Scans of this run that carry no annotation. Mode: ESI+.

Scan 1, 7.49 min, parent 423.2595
180.9933 [999]
152.9979 [481]
162.9825 [354]
199.0043 [158]
134.9869 [116]
181.9968 [45]
237.0574 [44]

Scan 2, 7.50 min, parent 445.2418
443.3437 [999]
445.2422 [352]
389.1780 [153]
179.0714 [109]
315.1032 [107]
259.0395 [90]
333.1146 [75]
343.1716 [29]
371.1679 [27]
390.1818 [26]

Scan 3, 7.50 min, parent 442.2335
389.1790 [999]
315.1036 [759]
179.0712 [662]
259.0396 [636]
333.1141 [516]
180.9939 [396]
343.1710 [201]
371.1677 [183]
177.0322 [164]
287.1073 [153]

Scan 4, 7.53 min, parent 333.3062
149.0631 [999]
105.0354 [403]
91.0557 [235]
89.0604 [232]
240.2738 [150]
150.0677 [118]
151.0990 [89]
85.1028 [88]
241.2740 [61]
133.0886 [57]

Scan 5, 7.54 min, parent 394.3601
89.0613 [999]
195.1263 [989]
133.0893 [884]
177.1145 [303]
85.1033 [216]
155.0123 [203]
151.0994 [168]
109.1038 [156]
377.3324 [123]
93.0716 [122]

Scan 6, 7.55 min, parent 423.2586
180.9928 [999]
152.9977 [508]
162.9820 [333]
199.0036 [161]
134.9866 [110]
89.0616 [48]
181.9968 [47]
237.0563 [38]
133.0883 [23]

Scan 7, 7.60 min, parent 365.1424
365.1424 [999]
243.1042 [127]
362.7358 [112]
251.0847 [104]
177.0119 [87]
325.2142 [82]
105.0395 [80]
158.9991 [79]
98.9748 [77]
159.1200 [70]

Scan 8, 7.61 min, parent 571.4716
133.0885 [999]
89.0616 [594]
177.1152 [419]
371.2348 [251]
553.4388 [198]
183.2138 [195]
85.1025 [107]
163.0774 [79]
327.2069 [73]
554.4462 [72]

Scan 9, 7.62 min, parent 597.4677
595.2609 [999]
375.1461 [260]
133.0883 [251]
473.2217 [177]
89.0617 [119]
177.1151 [107]
261.1138 [81]
474.2242 [58]
376.1493 [46]
183.2146 [42]

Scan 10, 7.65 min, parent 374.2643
337.2098 [999]
149.0140 [357]
131.0034 [270]
167.0240 [229]
338.2132 [212]
355.2216 [176]
319.1987 [107]
81.0717 [106]
95.0873 [98]
197.1242 [77]

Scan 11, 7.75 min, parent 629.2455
629.2450 [999]
261.1133 [300]
409.1326 [268]
507.2091 [121]
410.1365 [71]
133.0874 [55]
262.1183 [45]
508.2078 [36]
89.0606 [35]
287.0934 [31]

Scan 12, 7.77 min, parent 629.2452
629.2455 [999]
409.1316 [342]
261.1137 [303]
507.2058 [162]
410.1362 [80]
133.0889 [61]
337.1087 [54]
262.1168 [45]
287.0933 [45]
508.2039 [44]

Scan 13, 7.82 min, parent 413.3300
413.3293 [999]
331.2204 [114]
313.2110 [54]
411.3634 [40]
109.1050 [22]
163.1515 [16]
95.0857 [16]
233.0920 [16]

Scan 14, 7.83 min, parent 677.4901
350.2635 [999]
231.1465 [443]
350.7651 [371]
677.4915 [274]
365.1413 [183]
112.0299 [154]
223.0524 [96]
337.1099 [96]
351.2679 [82]
387.2469 [58]

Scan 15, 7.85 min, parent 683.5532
353.2713 [999]
350.2632 [491]
231.1467 [249]
350.7654 [212]
354.2747 [208]
112.0297 [77]
351.2666 [68]
223.0517 [40]
387.2470 [34]
121.0347 [29]

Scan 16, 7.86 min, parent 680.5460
353.2711 [999]
350.2633 [916]
231.1465 [426]
350.7649 [396]
354.2744 [145]
112.0299 [126]
351.2660 [105]
365.1406 [80]
223.0517 [64]
387.2474 [55]

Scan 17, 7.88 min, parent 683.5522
353.2713 [999]
350.2631 [884]
231.1465 [517]
350.7651 [358]
354.2745 [211]
112.0303 [116]
351.2672 [90]
366.1433 [79]
223.0517 [76]
365.1424 [66]

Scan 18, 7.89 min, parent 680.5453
350.2634 [999]
365.1405 [917]
353.2707 [772]
231.1466 [549]
337.1089 [479]
350.7636 [430]
677.4928 [247]
366.1445 [214]
112.0295 [148]
678.4944 [126]

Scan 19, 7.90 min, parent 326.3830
326.3836 [999]
186.2243 [190]
187.2299 [26]
184.2084 [18]
71.0871 [7]
186.1897 [6]

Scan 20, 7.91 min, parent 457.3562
457.3567 [999]
455.3402 [103]
245.2299 [29]
439.3634 [20]
331.2207 [19]
421.3489 [18]
183.1423 [12]
105.0369 [10]
313.2104 [10]
131.0883 [9]

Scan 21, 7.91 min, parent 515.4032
515.3966 [999]
350.2631 [169]
223.0516 [111]
231.1449 [99]
112.0296 [90]
513.3592 [86]
331.2135 [72]
387.2444 [70]
350.7688 [54]
109.1033 [50]

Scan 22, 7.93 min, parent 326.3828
326.3831 [999]
186.2236 [176]
187.2260 [22]
184.2090 [15]
91.0554 [8]
105.0709 [7]
135.1151 [6]
149.1333 [6]
121.0672 [6]
123.1190 [6]

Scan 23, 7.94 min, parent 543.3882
543.3958 [999]
117.0943 [678]
505.3356 [649]
541.3806 [623]
337.1091 [440]
447.2990 [411]
133.0880 [392]
389.2585 [366]
175.1389 [331]
313.2049 [321]

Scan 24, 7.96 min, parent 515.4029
350.2614 [999]
231.1458 [658]
350.7637 [541]
331.2186 [520]
387.2473 [334]
223.0510 [270]
112.0300 [260]
313.2094 [216]
515.3971 [160]
405.2572 [148]

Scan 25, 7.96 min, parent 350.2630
331.2201 [999]
313.2110 [400]
149.0145 [330]
223.0507 [234]
131.0028 [233]
167.0239 [216]
112.0307 [195]
332.2221 [191]
295.1972 [111]
95.0871 [80]

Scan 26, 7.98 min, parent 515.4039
350.2630 [999]
231.1468 [680]
350.7655 [594]
331.2195 [502]
223.0509 [342]
387.2487 [330]
313.2082 [315]
515.3969 [288]
112.0299 [232]
149.0140 [223]

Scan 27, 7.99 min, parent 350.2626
331.2204 [999]
313.2075 [398]
149.0138 [364]
131.0031 [287]
112.0303 [253]
223.0515 [250]
167.0245 [239]
231.1469 [162]
332.2201 [136]
295.2004 [98]

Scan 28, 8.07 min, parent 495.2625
495.2616 [999]
493.3358 [617]
439.2002 [277]
440.1990 [70]
383.1348 [56]
322.3504 [43]
133.0875 [28]
184.0761 [27]
441.2112 [24]
188.0721 [23]

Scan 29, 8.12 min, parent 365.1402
365.1410 [999]
337.2095 [120]
105.0353 [46]
243.1008 [44]
149.0139 [37]
319.1996 [31]
339.2295 [29]

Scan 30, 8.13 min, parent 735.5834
379.2859 [999]
376.2782 [333]
380.2893 [238]
376.7795 [166]
244.1537 [49]
377.2818 [46]
381.2942 [29]
339.2220 [24]

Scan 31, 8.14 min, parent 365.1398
365.1404 [999]
243.1026 [46]
105.0322 [46]
339.2227 [44]
337.2112 [35]

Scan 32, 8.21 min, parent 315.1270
149.0611 [999]
105.0344 [390]
150.0659 [112]
106.0387 [32]

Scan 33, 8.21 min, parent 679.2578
365.1395 [999]
337.1083 [486]
366.1432 [198]
338.1123 [95]
367.1446 [34]
677.4797 [30]

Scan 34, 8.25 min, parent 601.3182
601.3184 [999]
315.1006 [415]
527.2446 [173]
545.2553 [168]
259.0369 [159]
179.0699 [133]
499.2486 [110]
471.1810 [93]
316.1038 [57]
528.2474 [44]

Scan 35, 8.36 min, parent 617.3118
617.3132 [999]
315.1015 [339]
269.1390 [254]
540.0133 [185]
389.1729 [156]
259.0367 [121]
179.0698 [114]
561.2473 [101]
331.0952 [98]
558.0232 [89]

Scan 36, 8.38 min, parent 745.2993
745.3006 [999]
357.0721 [138]
358.0742 [26]
356.0738 [25]
743.5104 [25]
355.0754 [22]
133.0870 [19]
337.1084 [18]
742.4872 [13]
359.0683 [13]

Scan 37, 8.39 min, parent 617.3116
617.3118 [999]
315.0996 [303]
269.1378 [195]
540.0085 [190]
389.1733 [161]
259.0372 [135]
179.0694 [133]
561.2494 [104]
477.9922 [88]
275.0312 [79]

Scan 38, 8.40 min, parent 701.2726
701.2726 [999]
357.0699 [44]
699.4625 [35]
356.0735 [23]
337.1046 [17]
358.0735 [16]
365.1418 [15]
149.0561 [14]
698.4404 [14]
359.0698 [14]

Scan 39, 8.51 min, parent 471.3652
471.3699 [999]
469.3468 [114]
121.1023 [80]
189.1672 [48]

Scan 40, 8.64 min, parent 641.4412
641.4403 [999]
447.2924 [37]
639.4517 [35]
505.3368 [33]
117.0918 [29]
303.1445 [27]
233.1787 [27]
389.2545 [25]
337.1071 [24]
638.4457 [19]

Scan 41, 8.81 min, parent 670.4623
670.4637 [999]
117.0913 [48]
389.2553 [30]
175.1340 [28]
447.2950 [27]
505.3377 [25]
157.1048 [24]
621.4207 [17]
563.3816 [17]
157.1242 [14]

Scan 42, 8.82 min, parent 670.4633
670.4648 [999]
175.1348 [32]
117.0924 [29]
407.2068 [28]
447.2957 [26]
505.3376 [22]
563.3769 [20]
389.2560 [20]
233.1754 [18]
621.4175 [14]

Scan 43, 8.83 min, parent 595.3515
595.3513 [999]
539.2880 [101]
593.3355 [84]
540.2879 [32]
465.2092 [28]
521.2841 [17]
483.2252 [14]
593.4088 [14]
541.2943 [12]
538.2758 [11]

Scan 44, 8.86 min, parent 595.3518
593.3362 [999]
595.3494 [551]
537.2711 [233]
538.2744 [68]
481.2171 [59]
539.2830 [57]
593.4260 [57]
463.1983 [55]
465.2024 [30]
593.4840 [30]

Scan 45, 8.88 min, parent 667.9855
665.4978 [999]
115.0759 [729]
389.2512 [584]
117.0913 [569]
175.1340 [510]
505.3404 [467]
621.4216 [441]
665.4086 [387]
524.5106 [382]
447.2987 [377]

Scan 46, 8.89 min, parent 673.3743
670.4602 [999]
670.9624 [811]
671.4623 [331]
669.9556 [274]
673.3741 [199]
407.2079 [77]
337.1084 [39]
669.4579 [36]
617.3156 [27]
365.1414 [20]

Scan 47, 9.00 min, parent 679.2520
365.1357 [999]
337.1046 [534]
366.1390 [220]
338.1065 [96]
117.0905 [66]
175.1320 [64]
108.0855 [56]
87.0437 [45]
677.3864 [43]
677.4499 [33]

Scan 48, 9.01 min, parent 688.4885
117.0911 [999]
389.2500 [637]
447.2913 [637]
175.1322 [593]
505.3337 [480]
563.3766 [400]
233.1758 [390]
621.4173 [276]
331.2074 [263]
679.4578 [246]

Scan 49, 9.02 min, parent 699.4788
699.4786 [999]
117.0905 [60]
505.3344 [46]
697.4828 [43]
696.5455 [42]
389.2536 [39]
175.1324 [33]
447.2931 [33]
186.1250 [32]
621.4177 [28]

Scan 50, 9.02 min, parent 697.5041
695.5419 [999]
695.4756 [532]
117.0903 [467]
447.2935 [375]
175.1315 [348]
233.1736 [298]
505.3361 [292]
389.2544 [254]
621.4157 [247]
563.3716 [232]

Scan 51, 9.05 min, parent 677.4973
365.1367 [999]
337.1042 [474]
117.0910 [223]
366.1398 [214]
108.0864 [203]
157.1222 [110]
175.1320 [108]
99.0800 [103]
338.1100 [98]
115.0752 [89]

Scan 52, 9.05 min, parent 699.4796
699.4801 [999]
117.0918 [40]
505.3382 [39]
447.2950 [37]
563.3757 [37]
175.1351 [36]
389.2534 [34]
621.4139 [33]
233.1760 [25]
679.4579 [21]

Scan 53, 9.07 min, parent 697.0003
389.2512 [999]
117.0910 [978]
505.3344 [850]
447.2951 [769]
175.1321 [620]
563.3763 [575]
233.1754 [523]
621.4133 [460]
115.0760 [454]
186.1252 [432]

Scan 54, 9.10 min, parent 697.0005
115.0755 [999]
117.0907 [669]
563.3770 [578]
447.2931 [484]
505.3354 [481]
389.2490 [468]
621.4205 [440]
321.0597 [359]
175.1333 [349]
694.4495 [332]

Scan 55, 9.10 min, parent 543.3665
543.3667 [999]
337.1067 [125]
156.0803 [72]
243.1001 [55]
541.3463 [51]
540.3976 [40]
421.3344 [29]

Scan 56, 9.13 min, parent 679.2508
365.1365 [999]
337.1039 [450]
366.1394 [230]
538.5206 [115]
338.1080 [112]
677.4536 [68]
677.3864 [56]
539.5257 [55]
117.0916 [43]
175.1335 [36]

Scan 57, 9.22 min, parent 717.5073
117.0909 [999]
175.1336 [872]
447.2912 [774]
389.2520 [675]
505.3338 [576]
563.3762 [553]
621.4222 [464]
679.4586 [352]
233.1747 [344]
331.2104 [295]

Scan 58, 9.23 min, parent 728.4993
728.4988 [999]
447.2929 [52]
389.2500 [51]
117.0905 [47]
505.3318 [39]
563.3779 [37]
621.4208 [33]
175.1328 [33]
186.1229 [27]
679.4628 [24]

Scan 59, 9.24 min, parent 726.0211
723.3929 [999]
724.3962 [484]
117.0908 [359]
389.2517 [295]
447.2931 [279]
563.3778 [265]
621.4190 [254]
505.3329 [241]
679.4569 [207]
175.1321 [187]

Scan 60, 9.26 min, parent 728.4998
728.4993 [999]
337.1049 [97]
447.2920 [50]
117.0908 [44]
389.2498 [41]
505.3351 [38]
563.3766 [37]
679.4596 [28]
621.4196 [26]
175.1321 [25]

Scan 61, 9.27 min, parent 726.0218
337.1047 [999]
723.3918 [878]
117.0913 [501]
724.3983 [479]
447.2939 [469]
389.2507 [437]
175.1329 [406]
505.3325 [404]
679.4618 [275]
563.3774 [272]

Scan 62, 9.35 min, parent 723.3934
723.3951 [999]
667.3315 [157]
721.4202 [133]
621.3260 [79]
611.2699 [78]
593.3289 [56]
668.3360 [53]
115.0755 [32]
622.3285 [30]
309.2794 [27]

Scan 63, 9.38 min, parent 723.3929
723.3921 [999]
667.3311 [175]
721.4142 [106]
668.3326 [70]
621.3271 [59]
611.2736 [56]
593.3312 [37]
721.4869 [30]
521.2722 [27]
337.1063 [27]

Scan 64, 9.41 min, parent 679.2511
365.1363 [999]
337.1046 [444]
184.0733 [252]
366.1385 [221]
338.1082 [100]
538.5193 [72]
677.4658 [47]
185.0764 [28]
367.1415 [26]
309.2795 [26]

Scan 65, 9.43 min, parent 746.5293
117.0915 [999]
175.1333 [956]
447.2934 [815]
505.3364 [711]
389.2511 [684]
563.3766 [621]
621.4184 [508]
233.1748 [478]
679.4583 [362]
157.1207 [332]

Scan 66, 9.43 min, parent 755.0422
117.0911 [999]
447.2928 [927]
175.1328 [864]
505.3362 [843]
389.2517 [772]
563.3746 [761]
621.4171 [640]
679.4617 [502]
186.1233 [437]
233.1745 [433]

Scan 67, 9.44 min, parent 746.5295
117.0909 [999]
505.3350 [767]
447.2926 [750]
389.2517 [743]
175.1337 [722]
563.3771 [565]
621.4164 [519]
233.1746 [454]
679.4622 [427]
737.5035 [360]

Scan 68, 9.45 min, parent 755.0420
117.0910 [999]
447.2922 [931]
175.1330 [686]
505.3370 [678]
389.2512 [659]
563.3774 [573]
186.1243 [500]
621.4177 [482]
737.5060 [415]
679.4570 [408]

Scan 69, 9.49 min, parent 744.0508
117.0908 [999]
447.2925 [783]
115.0759 [750]
505.3350 [739]
175.1329 [595]
621.4199 [591]
389.2520 [577]
563.3789 [550]
233.1748 [440]
157.1212 [421]

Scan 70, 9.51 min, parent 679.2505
365.1357 [999]
337.1048 [479]
366.1398 [207]
184.0738 [178]
338.1088 [114]
538.5204 [34]
677.4670 [33]
185.0745 [33]
367.1415 [25]
677.4103 [25]

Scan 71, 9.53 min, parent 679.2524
365.1360 [999]
337.1050 [488]
366.1387 [211]
184.0738 [198]
338.1078 [110]
367.1393 [36]
677.4950 [36]
539.5299 [30]
538.5220 [26]
185.0750 [25]

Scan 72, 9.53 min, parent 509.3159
509.3157 [999]
507.3671 [52]

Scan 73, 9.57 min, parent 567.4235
567.4229 [999]
282.2776 [883]
310.3093 [760]
299.3030 [271]
283.2803 [210]
565.4161 [188]
327.3353 [159]
309.3274 [146]
281.2978 [111]
311.3066 [107]

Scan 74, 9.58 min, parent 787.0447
787.0439 [999]
447.2931 [73]
505.3350 [66]
117.0912 [62]
389.2506 [58]
621.4201 [57]
175.1328 [53]
679.4598 [46]
563.3768 [45]
337.1024 [44]

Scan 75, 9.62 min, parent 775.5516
117.0910 [999]
175.1331 [913]
447.2917 [913]
505.3359 [777]
621.4186 [715]
389.2509 [684]
563.3766 [621]
233.1743 [514]
157.1223 [489]
186.1233 [481]

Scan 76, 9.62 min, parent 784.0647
471.3079 [999]
337.1050 [826]
117.0907 [285]
472.3130 [260]
447.2940 [238]
505.3366 [230]
175.1340 [225]
389.2517 [223]
679.4604 [187]
563.3776 [175]

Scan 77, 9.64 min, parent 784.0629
471.3079 [999]
337.1038 [770]
447.2929 [537]
505.3370 [537]
117.0905 [512]
621.4188 [434]
389.2521 [431]
175.1329 [427]
563.3755 [409]
679.4620 [356]

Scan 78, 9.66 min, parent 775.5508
117.0909 [999]
447.2933 [880]
505.3339 [749]
175.1323 [739]
389.2498 [586]
115.0757 [567]
621.4213 [559]
563.3776 [555]
233.1747 [524]
679.4608 [496]

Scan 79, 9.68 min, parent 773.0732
117.0913 [999]
175.1326 [728]
447.2906 [716]
389.2516 [514]
505.3347 [510]
563.3759 [494]
115.0753 [488]
621.4222 [471]
679.4628 [416]
157.1227 [406]

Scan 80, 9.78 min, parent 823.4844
823.4810 [999]
821.4690 [93]
767.4160 [37]
355.0245 [16]
693.3505 [14]
693.2851 [11]
768.4214 [11]
356.0329 [11]
365.1393 [9]
175.1321 [7]

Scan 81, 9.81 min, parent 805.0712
117.0912 [999]
447.2930 [779]
175.1331 [767]
505.3360 [651]
563.3790 [561]
389.2491 [534]
233.1734 [504]
621.4178 [489]
157.1223 [472]
679.4596 [433]

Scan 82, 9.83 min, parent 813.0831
117.0909 [999]
563.3742 [743]
505.3350 [741]
447.2913 [732]
621.4141 [709]
679.4598 [656]
389.2507 [623]
175.1338 [620]
186.1234 [609]
233.1749 [452]

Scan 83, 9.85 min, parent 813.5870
447.2935 [999]
117.0915 [752]
621.4176 [741]
563.3775 [688]
505.3343 [686]
389.2509 [630]
679.4604 [594]
175.1325 [557]
186.1247 [430]
795.5427 [405]

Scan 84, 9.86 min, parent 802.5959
117.0915 [999]
447.2927 [920]
505.3330 [718]
563.3768 [684]
175.1330 [655]
389.2506 [621]
621.4188 [610]
679.4611 [554]
233.1758 [443]
115.0752 [430]

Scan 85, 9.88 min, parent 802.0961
117.0910 [999]
175.1330 [935]
447.2928 [773]
563.3774 [716]
389.2513 [707]
505.3339 [704]
115.0752 [595]
233.1753 [540]
679.4587 [539]
621.4202 [537]

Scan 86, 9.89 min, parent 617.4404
617.4448 [999]
540.0061 [874]
333.1661 [335]
477.9871 [303]
558.0139 [254]
615.4609 [204]
455.9867 [186]
475.9911 [186]
393.9726 [152]
415.9742 [144]

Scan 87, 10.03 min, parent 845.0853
845.0860 [999]
843.5773 [110]
447.2954 [81]
563.3771 [73]
621.4193 [69]
186.1246 [66]
679.4590 [65]
737.5009 [60]
117.0913 [56]
505.3351 [56]

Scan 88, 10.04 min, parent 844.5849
844.5844 [999]
621.4188 [85]
505.3360 [83]
447.2936 [75]
563.3766 [72]
679.4612 [66]
117.0910 [62]
389.2524 [61]
175.1329 [58]
186.1243 [54]

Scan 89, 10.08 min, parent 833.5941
117.0909 [999]
175.1328 [859]
389.2499 [739]
447.2943 [733]
505.3327 [681]
621.4178 [607]
563.3783 [592]
157.1223 [520]
115.0752 [504]
679.4615 [503]

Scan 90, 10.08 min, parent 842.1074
117.0904 [999]
175.1327 [982]
447.2918 [894]
505.3344 [863]
621.4196 [863]
679.4609 [848]
563.3719 [816]
389.2502 [706]
737.5029 [656]
186.1249 [581]

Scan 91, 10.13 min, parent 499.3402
499.3390 [999]
215.1029 [102]
323.2943 [68]
163.0742 [45]
327.2303 [39]
497.4091 [28]

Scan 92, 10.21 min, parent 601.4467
317.1723 [999]
601.4443 [400]
411.3630 [233]
318.1762 [190]
321.2396 [109]
319.1879 [90]
315.1565 [68]
323.2578 [65]
412.3654 [63]
599.4557 [52]

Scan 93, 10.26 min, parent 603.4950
603.4934 [999]
319.1878 [600]
321.2401 [399]
317.1717 [260]
601.4445 [144]
320.1920 [115]
322.2403 [61]
318.1778 [49]
412.3661 [37]
323.2560 [32]

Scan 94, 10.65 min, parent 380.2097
174.9905 [999]
189.0058 [990]
185.0091 [741]
191.0015 [550]
130.9996 [487]
199.0256 [427]
88.0748 [395]
205.0172 [389]
203.0213 [381]
102.0893 [366]

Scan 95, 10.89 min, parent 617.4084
337.1660 [999]
339.1624 [330]
189.0053 [285]
338.1698 [234]
225.0425 [224]
335.1535 [220]
540.0064 [186]
203.0205 [134]
239.0579 [134]
333.2042 [131]

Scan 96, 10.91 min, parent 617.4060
337.1665 [999]
339.1634 [486]
333.2031 [320]
335.1509 [302]
189.0054 [297]
540.0066 [283]
203.0221 [255]
338.1697 [250]
225.0437 [226]
239.0570 [184]

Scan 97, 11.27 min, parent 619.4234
337.1674 [999]
339.1636 [351]
540.0052 [229]
338.1693 [210]
189.0054 [190]
225.0409 [150]
335.1555 [146]
239.0569 [110]
203.0222 [82]
340.1657 [79]

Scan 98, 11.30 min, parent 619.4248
337.1671 [999]
339.1634 [348]
338.1698 [192]
225.0419 [181]
540.0057 [169]
189.0052 [167]
335.1547 [158]
239.0578 [141]
174.9904 [90]
203.0201 [85]

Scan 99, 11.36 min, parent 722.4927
551.3294 [999]
607.3922 [891]
495.2666 [834]
663.4523 [698]
685.4360 [483]
552.3315 [397]
608.3970 [378]
664.4618 [346]
496.2682 [172]
439.2025 [157]

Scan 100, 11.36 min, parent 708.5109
705.5643 [999]
551.3286 [924]
663.4534 [807]
607.3935 [805]
365.1352 [765]
495.2665 [484]
608.3940 [370]
552.3343 [320]
706.5709 [311]
664.4539 [252]

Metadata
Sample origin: Homo sapiens
MS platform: maXis
Preparation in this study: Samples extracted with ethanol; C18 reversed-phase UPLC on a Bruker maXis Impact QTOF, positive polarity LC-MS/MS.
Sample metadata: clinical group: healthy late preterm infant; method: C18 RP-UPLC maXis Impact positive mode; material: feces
